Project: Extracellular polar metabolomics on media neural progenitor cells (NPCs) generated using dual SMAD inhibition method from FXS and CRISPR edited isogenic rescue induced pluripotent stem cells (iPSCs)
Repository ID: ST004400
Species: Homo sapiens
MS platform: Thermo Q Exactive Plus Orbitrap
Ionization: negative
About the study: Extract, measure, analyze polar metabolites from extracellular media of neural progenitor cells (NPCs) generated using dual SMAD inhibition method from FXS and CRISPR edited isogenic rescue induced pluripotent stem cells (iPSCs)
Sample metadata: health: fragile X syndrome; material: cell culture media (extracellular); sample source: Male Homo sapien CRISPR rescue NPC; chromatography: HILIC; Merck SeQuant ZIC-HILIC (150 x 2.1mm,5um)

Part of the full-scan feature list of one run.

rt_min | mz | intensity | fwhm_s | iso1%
8.20 | 128.034 | 2.9e7 | 8 | -
8.20 | 127.050 | 2.8e7 | 16 | 6
8.20 | 124.006 | 7.9e6 | 14 | -
8.20 | 82.028 | 1.5e6 | 20 | -
8.20 | 125.034 | 1.0e6 | 18 | -
8.20 | 130.086 | 8.7e5 | 45 | -
8.20 | 167.043 | 8.3e5 | 24 | -
8.22 | 101.071 | 1.6e6 | 16 | -
8.25 | 109.039 | 2.5e6 | 11 | 6
8.25 | 125.023 | 1.8e6 | 4 | -
8.25 | 146.058 | 1.8e6 | 7 | -
8.25 | 121.051 | 8.9e5 | 6 | -
8.27 | 94.979 | 3.5e7 | 8 | -
8.27 | 154.061 | 2.7e6 | 11 | -
8.27 | 145.067 | 1.6e6 | 16 | -
8.27 | 145.052 | 1.0e6 | 7 | -
8.27 | 466.124 | 2.4e6 | 11 | 16
8.29 | 113.034 | 2.0e6 | 7 | -
8.30 | 319.027 | 2.0e6 | 23 | -
8.32 | 131.045 | 1.1e7 | 13 | 4
8.34 | 487.178 | 2.0e7 | 11 | 20
8.34 | 114.018 | 1.0e6 | 14 | -
8.36 | 106.040 | 6.9e6 | 16 | -
8.36 | 145.051 | 1.8e6 | 9 | -
8.36 | 83.024 | 1.4e6 | 14 | -
8.36 | 154.946 | 1.3e6 | 6 | -
8.37 | 341.109 | 8.2e6 | 13 | 13
8.39 | 473.163 | 4.0e6 | 10 | 19
8.41 | 377.086 | 2.5e6 | 13 | 14
8.44 | 154.946 | 4.5e6 | 6 | -
8.48 | 94.979 | 3.4e7 | 11 | 0
8.48 | 76.969 | 8.8e6 | 6 | -
8.51 | 154.946 | 5.8e6 | 10 | -
8.53 | 104.034 | 1.0e7 | 6 | -
8.55 | 134.046 | 6.1e6 | 42 | -
8.58 | 76.969 | 8.5e6 | 7 | -
8.60 | 104.034 | 1.5e7 | 4 | 3
8.60 | 144.066 | 7.8e5 | 16 | -
8.63 | 106.040 | 5.7e6 | 4 | -
8.63 | 74.023 | 4.2e6 | 13 | 3
8.65 | 133.013 | 2.0e6 | 79 | -
8.65 | 130.086 | 7.8e5 | 20 | -
8.67 | 278.001 | 2.1e6 | 13 | -
8.67 | 146.045 | 1.3e6 | 11 | 10
8.67 | 113.023 | 9.8e5 | 9 | -
8.70 | 174.040 | 1.2e7 | 10 | 7
8.70 | 76.969 | 8.1e6 | 6 | -
8.70 | 130.050 | 8.7e5 | 13 | 7
8.77 | 94.979 | 3.2e7 | 10 | -
8.77 | 96.976 | 1.1e6 | 13 | -
8.79 | 101.023 | 9.8e5 | 10 | -
8.79 | 208.934 | 9.6e5 | 142 | -
8.82 | 106.040 | 1.0e7 | 7 | 6
8.82 | 107.035 | 6.3e6 | 9 | 4
8.82 | 132.056 | 2.6e6 | 9 | 9
8.82 | 145.051 | 2.0e6 | 9 | 8
8.82 | 118.040 | 1.5e6 | 6 | -
8.82 | 121.051 | 1.5e6 | 7 | -
8.82 | 125.023 | 1.3e6 | 9 | -
8.82 | 157.051 | 1.3e6 | 6 | -
8.82 | 91.029 | 1.2e6 | 9 | -
8.82 | 130.040 | 1.2e6 | 6 | -
8.82 | 120.056 | 1.2e6 | 6 | -
8.82 | 171.067 | 1.1e6 | 7 | -
8.82 | 134.035 | 1.1e6 | 7 | -
8.82 | 122.035 | 1.0e6 | 9 | -
8.82 | 148.051 | 1.0e6 | 10 | -
8.82 | 133.051 | 9.7e5 | 4 | -
8.82 | 90.008 | 9.6e5 | 9 | -
8.82 | 163.062 | 9.5e5 | 10 | -
8.82 | 105.045 | 9.2e5 | 7 | -
8.82 | 121.040 | 9.1e5 | 94 | -
8.82 | 136.050 | 8.2e5 | 10 | -
8.82 | 159.067 | 8.1e5 | 9 | -
8.84 | 83.024 | 1.3e6 | 24 | -
8.84 | 113.023 | 1.0e6 | 10 | -
8.87 | 154.946 | 7.3e6 | 17 | -
8.89 | 94.979 | 3.3e7 | 4 | -
8.89 | 76.969 | 9.3e6 | 16 | -
8.89 | 173.957 | 1.8e6 | 43 | -
8.94 | 112.039 | 3.6e6 | 13 | 6
8.94 | 87.007 | 2.1e6 | 7 | -
8.94 | 75.007 | 7.6e5 | 23 | -
8.96 | 101.023 | 8.9e5 | 13 | -
8.96 | 91.029 | 8.6e5 | 9 | -
8.99 | 190.017 | 1.7e6 | 19 | -
9.03 | 94.979 | 3.8e7 | 12 | 0
9.03 | 89.023 | 4.6e6 | 24 | -
9.06 | 175.024 | 5.2e6 | 13 | 7
9.06 | 87.007 | 4.3e6 | 10 | 4
9.06 | 113.023 | 1.4e6 | 29 | 6
9.08 | 154.946 | 6.9e6 | 4 | -
9.08 | 117.018 | 2.0e6 | 16 | 6
9.08 | 121.051 | 9.4e5 | 19 | -
9.11 | 96.976 | 1.2e6 | 7 | -
9.13 | 125.023 | 1.3e6 | 12 | -
9.18 | 154.946 | 7.5e6 | 6 | -
9.20 | 94.979 | 3.2e7 | 13 | -
9.23 | 76.969 | 8.2e6 | 7 | -
9.23 | 128.034 | 2.3e6 | 12 | -
9.27 | 83.024 | 1.3e6 | 7 | -
9.27 | 91.029 | 9.5e5 | 20 | -
9.27 | 92.024 | 8.2e5 | 6 | -
9.30 | 101.023 | 1.4e6 | 17 | 6
9.30 | 145.013 | 1.1e6 | 10 | 8
9.32 | 94.979 | 3.3e7 | 13 | -
9.32 | 76.969 | 8.4e6 | 13 | -
9.39 | 125.023 | 1.3e6 | 10 | -
9.44 | 154.946 | 8.2e6 | 12 | -
9.44 | 134.046 | 6.0e6 | 65 | -
9.44 | 145.061 | 7.9e5 | 43 | -
9.45 | 292.892 | 2.1e6 | 125 | -
9.47 | 106.040 | 5.9e6 | 12 | -
9.47 | 113.023 | 7.7e5 | 9 | -
9.49 | 133.013 | 2.8e6 | 6 | -
9.49 | 310.902 | 1.4e6 | 132 | -
9.51 | 94.979 | 3.1e7 | 9 | 0
9.51 | 76.969 | 8.0e6 | 10 | -
9.56 | 107.035 | 2.2e6 | 6 | -
9.56 | 113.023 | 7.7e5 | 4 | -
9.61 | 115.002 | 1.2e6 | 9 | 6
9.63 | 133.013 | 8.9e6 | 14 | 5
9.66 | 94.979 | 3.1e7 | 10 | -
9.66 | 76.969 | 8.0e6 | 6 | -
9.66 | 179.055 | 8.0e6 | 13 | 7
9.66 | 154.946 | 7.5e6 | 9 | -
9.66 | 96.976 | 1.2e6 | 14 | -
9.68 | 106.040 | 4.8e6 | 9 | -
9.68 | 128.034 | 1.8e6 | 43 | -
9.71 | 161.045 | 4.5e6 | 36 | -
9.71 | 107.035 | 2.7e6 | 13 | -
9.71 | 101.023 | 8.3e5 | 9 | -
9.75 | 154.946 | 8.1e6 | 6 | -
9.80 | 76.969 | 7.8e6 | 10 | -
9.82 | 94.979 | 2.9e7 | 16 | 0
9.82 | 174.954 | 1.5e6 | 139 | -
9.82 | 101.023 | 7.7e5 | 4 | -
9.85 | 125.023 | 1.3e6 | 14 | -
9.85 | 113.023 | 7.7e5 | 6 | -
9.87 | 94.979 | 2.9e7 | 6 | -
9.87 | 172.957 | 2.1e7 | 139 | -
9.87 | 154.946 | 8.9e6 | 21 | -
9.87 | 232.924 | 5.3e6 | 138 | -
9.87 | 173.957 | 2.3e6 | 98 | 15
9.90 | 155.946 | 9.1e5 | 128 | -
9.99 | 76.969 | 8.2e6 | 16 | -
10.02 | 94.979 | 3.1e7 | 10 | -
10.04 | 96.976 | 1.1e6 | 10 | -
10.06 | 263.097 | 1.2e6 | 36 | -
10.06 | 233.924 | 8.3e5 | 137 | -
10.11 | 96.976 | 1.1e6 | 9 | -
10.14 | 76.969 | 7.2e6 | 13 | -
10.14 | 281.108 | 1.9e6 | 30 | 12
10.23 | 94.979 | 2.9e7 | 10 | -
10.23 | 107.035 | 3.1e6 | 27 | -
10.25 | 133.013 | 1.8e6 | 40 | -
10.30 | 94.979 | 2.8e7 | 10 | -
10.31 | 440.133 | 2.7e6 | 11 | -
10.37 | 134.046 | 5.6e6 | 14 | -
10.37 | 199.969 | 9.8e5 | 11 | -
10.40 | 76.969 | 7.2e6 | 4 | -
10.42 | 101.023 | 7.5e5 | 6 | -
10.45 | 113.023 | 7.6e5 | 12 | -
10.47 | 96.976 | 1.1e6 | 17 | -
10.49 | 154.946 | 8.3e6 | 17 | -
10.49 | 76.969 | 7.4e6 | 7 | -
10.59 | 125.023 | 1.9e6 | 17 | -
10.59 | 120.065 | 1.2e6 | 4 | -
10.61 | 94.979 | 2.9e7 | 12 | -
10.64 | 76.969 | 7.4e6 | 13 | -
10.66 | 106.040 | 6.1e6 | 10 | -
10.66 | 145.051 | 1.5e6 | 10 | 7
10.69 | 96.976 | 1.1e6 | 13 | -
10.69 | 135.944 | 7.5e5 | 39 | -
10.76 | 76.969 | 6.8e6 | 9 | -
10.76 | 406.903 | 2.9e6 | 4 | 20
10.76 | 135.944 | 2.4e6 | 4 | -
10.76 | 137.939 | 1.0e6 | 6 | -
10.76 | 484.880 | 9.2e5 | 4 | 25
10.76 | 138.969 | 7.9e5 | 4 | -
10.76 | 311.169 | 8.7e5 | 22 | 19
10.79 | 252.915 | 6.5e6 | 14 | -
10.81 | 96.959 | 8.1e7 | 6 | -
10.83 | 98.963 | 7.9e5 | 7 | -
10.83 | 97.958 | 7.6e5 | 13 | -
10.85 | 138.970 | 2.6e6 | 10 | -
10.88 | 96.959 | 1.0e8 | 10 | 0
10.88 | 174.936 | 1.8e7 | 10 | -
10.88 | 194.927 | 1.1e7 | 9 | -
10.88 | 106.040 | 6.0e6 | 12 | -
10.88 | 107.035 | 4.1e6 | 12 | -
10.88 | 216.909 | 1.3e6 | 13 | -
10.88 | 176.933 | 1.3e6 | 10 | -
10.88 | 175.936 | 1.1e6 | 10 | 21
10.88 | 196.923 | 9.5e5 | 9 | -
10.88 | 91.029 | 9.2e5 | 7 | -
10.90 | 83.024 | 1.3e6 | 10 | -
10.90 | 148.051 | 8.3e5 | 12 | -
10.90 | 113.023 | 7.7e5 | 16 | -
10.93 | 76.969 | 7.1e6 | 7 | -
10.97 | 134.046 | 6.0e6 | 35 | -
10.97 | 348.903 | 1.1e6 | 5 | 17
10.97 | 270.925 | 1.1e6 | 14 | -
10.98 | 311.169 | 8.8e5 | 16 | 17
11.00 | 154.946 | 4.3e6 | 4 | -
11.00 | 135.944 | 2.5e6 | 6 | 4
11.00 | 96.976 | 1.1e6 | 19 | -
11.00 | 325.184 | 7.9e5 | 27 | 22
11.00 | 406.903 | 3.5e6 | 6 | 20
11.00 | 484.880 | 1.3e6 | 4 | 26
11.02 | 208.934 | 1.0e6 | 26 | -
11.05 | 76.969 | 7.6e6 | 10 | -
11.09 | 133.013 | 1.6e6 | 116 | -
11.12 | 154.946 | 7.3e6 | 10 | -
11.12 | 292.892 | 2.0e6 | 93 | -
11.12 | 125.023 | 1.3e6 | 7 | -
11.14 | 94.979 | 2.9e7 | 12 | -
11.17 | 310.902 | 1.3e6 | 88 | -
11.21 | 76.969 | 6.9e6 | 9 | -
11.24 | 101.023 | 7.8e5 | 7 | -
11.24 | 113.023 | 7.8e5 | 12 | -
11.36 | 96.976 | 9.8e5 | 9 | -
11.38 | 94.979 | 3.1e7 | 12 | -
11.38 | 76.969 | 7.6e6 | 7 | -
11.38 | 101.023 | 7.7e5 | 9 | -
11.41 | 154.946 | 7.5e6 | 20 | -
11.41 | 134.046 | 5.7e6 | 26 | -
11.48 | 94.979 | 2.6e7 | 6 | -
11.48 | 107.035 | 6.1e6 | 6 | 4
11.48 | 161.045 | 4.0e6 | 59 | -
11.48 | 132.056 | 2.3e6 | 17 | 7
11.48 | 145.051 | 2.2e6 | 6 | 8
11.48 | 131.034 | 1.6e6 | 20 | 6
11.48 | 122.035 | 1.3e6 | 6 | -
11.48 | 83.024 | 1.3e6 | 17 | -
11.48 | 118.040 | 1.2e6 | 6 | -
11.48 | 148.051 | 1.2e6 | 7 | -
11.48 | 91.029 | 1.1e6 | 7 | -
11.48 | 121.051 | 1.1e6 | 23 | -
11.48 | 134.035 | 1.0e6 | 6 | -
11.48 | 121.040 | 1.0e6 | 238 | 7
11.48 | 157.051 | 1.0e6 | 6 | -
11.48 | 130.040 | 9.9e5 | 6 | -
11.48 | 133.051 | 9.8e5 | 6 | -
11.48 | 136.051 | 9.3e5 | 6 | -
11.48 | 120.056 | 9.2e5 | 6 | -
11.48 | 163.062 | 9.1e5 | 22 | -
11.48 | 171.067 | 8.8e5 | 6 | -
11.48 | 105.045 | 8.0e5 | 6 | -
11.48 | 92.024 | 7.9e5 | 7 | -
11.48 | 90.008 | 7.7e5 | 6 | -
11.50 | 76.969 | 6.6e6 | 13 | -
11.50 | 113.023 | 8.9e5 | 163 | -
11.65 | 154.946 | 7.2e6 | 39 | -
11.65 | 134.046 | 5.9e6 | 12 | -
11.65 | 91.029 | 8.1e5 | 12 | -
11.74 | 94.979 | 2.4e7 | 19 | -
11.87 | 76.969 | 6.0e6 | 9 | -
11.87 | 134.046 | 5.8e6 | 13 | -
11.99 | 134.046 | 6.1e6 | 9 | -
11.99 | 76.969 | 5.9e6 | 9 | -
12.01 | 94.979 | 2.5e7 | 14 | -
12.08 | 76.969 | 5.8e6 | 9 | -
12.15 | 91.029 | 8.0e5 | 13 | -
12.23 | 170.942 | 7.6e5 | 13 | -
12.25 | 154.946 | 6.8e6 | 9 | -
12.25 | 134.046 | 5.9e6 | 4 | -
12.28 | 94.979 | 2.4e7 | 13 | -
12.32 | 76.969 | 6.1e6 | 10 | -
12.32 | 134.046 | 6.1e6 | 4 | -
12.42 | 154.946 | 7.2e6 | 9 | -
12.44 | 134.046 | 6.1e6 | 9 | -
12.50 | 319.064 | 2.0e6 | 19 | -
12.54 | 145.097 | 1.2e7 | 19 | 7
12.56 | 76.969 | 6.5e6 | 16 | -
12.59 | 134.046 | 6.1e6 | 10 | -
12.71 | 94.979 | 2.5e7 | 10 | -
12.71 | 154.946 | 7.4e6 | 13 | -
12.71 | 76.969 | 6.2e6 | 14 | -
12.76 | 134.046 | 6.0e6 | 6 | -
12.83 | 154.946 | 7.7e6 | 23 | -
12.88 | 94.979 | 2.4e7 | 12 | -
13.00 | 134.046 | 6.6e6 | 14 | -
13.00 | 76.969 | 5.7e6 | 16 | -
13.00 | 161.045 | 4.7e6 | 121 | -
13.02 | 369.198 | 1.1e6 | 23 | 12
13.04 | 173.103 | 1.8e7 | 22 | 7
13.04 | 131.081 | 5.1e6 | 22 | -
13.04 | 125.023 | 1.6e6 | 179 | -
13.16 | 94.979 | 2.3e7 | 12 | -
13.28 | 154.946 | 7.4e6 | 13 | -
13.33 | 76.969 | 5.6e6 | 13 | -
13.40 | 106.040 | 5.1e6 | 12 | -
13.40 | 91.029 | 7.5e5 | 7 | -
13.45 | 94.979 | 2.3e7 | 9 | -
13.45 | 134.046 | 6.4e6 | 7 | -
13.52 | 112.936 | 3.0e6 | 12 | -
13.62 | 134.046 | 6.6e6 | 9 | -
13.62 | 76.969 | 5.4e6 | 14 | -
13.65 | 161.045 | 4.3e6 | 30 | -
13.72 | 94.979 | 2.2e7 | 12 | -
13.72 | 76.969 | 5.4e6 | 13 | -
13.84 | 91.029 | 8.3e5 | 35 | -
13.86 | 94.979 | 2.2e7 | 13 | -
13.89 | 76.969 | 5.3e6 | 12 | -
13.96 | 134.046 | 6.1e6 | 12 | -
14.08 | 154.946 | 6.3e6 | 9 | -
14.20 | 76.969 | 5.2e6 | 14 | -
14.22 | 94.979 | 2.3e7 | 14 | -
14.39 | 76.969 | 5.2e6 | 12 | -
14.42 | 134.046 | 6.4e6 | 6 | -
14.47 | 94.979 | 2.1e7 | 9 | -
14.56 | 94.992 | 7.7e5 | 6 | -
14.61 | 154.946 | 6.0e6 | 20 | -
14.66 | 94.979 | 2.1e7 | 12 | -
14.66 | 91.029 | 7.6e5 | 13 | -
14.68 | 76.969 | 4.9e6 | 13 | -
14.83 | 94.979 | 2.1e7 | 7 | -
14.85 | 76.969 | 5.0e6 | 14 | -
14.95 | 94.979 | 2.0e7 | 10 | -
15.00 | 134.046 | 6.7e6 | 12 | -
15.00 | 94.992 | 9.3e5 | 14 | -
15.12 | 94.979 | 2.1e7 | 9 | -
15.12 | 154.946 | 5.2e6 | 7 | -
15.21 | 154.946 | 5.3e6 | 23 | -
15.24 | 134.046 | 7.3e6 | 23 | -
15.24 | 76.969 | 4.7e6 | 12 | -
15.26 | 161.045 | 4.2e6 | 120 | -
15.33 | 94.979 | 2.1e7 | 9 | -
15.41 | 76.969 | 4.5e6 | 6 | -
15.45 | 94.979 | 2.2e7 | 12 | -
15.50 | 94.992 | 1.1e6 | 6 | -
15.57 | 94.992 | 1.1e6 | 13 | -
15.62 | 134.046 | 6.9e6 | 9 | -
15.62 | 125.023 | 1.5e6 | 132 | -
15.72 | 76.969 | 4.6e6 | 9 | -
15.74 | 94.979 | 2.0e7 | 12 | -
15.77 | 154.946 | 5.0e6 | 17 | -
15.86 | 94.979 | 1.9e7 | 6 | -
15.86 | 134.046 | 6.8e6 | 4 | -
15.91 | 76.969 | 4.5e6 | 7 | -
15.98 | 154.946 | 4.7e6 | 7 | -
16.03 | 484.880 | 1.2e6 | 109 | -
16.18 | 134.046 | 7.0e6 | 10 | -
16.18 | 154.946 | 4.5e6 | 9 | -
16.18 | 76.969 | 4.3e6 | 13 | -
16.18 | 94.992 | 1.4e6 | 27 | -
16.32 | 134.046 | 6.7e6 | 4 | -
16.35 | 154.946 | 4.2e6 | 7 | -
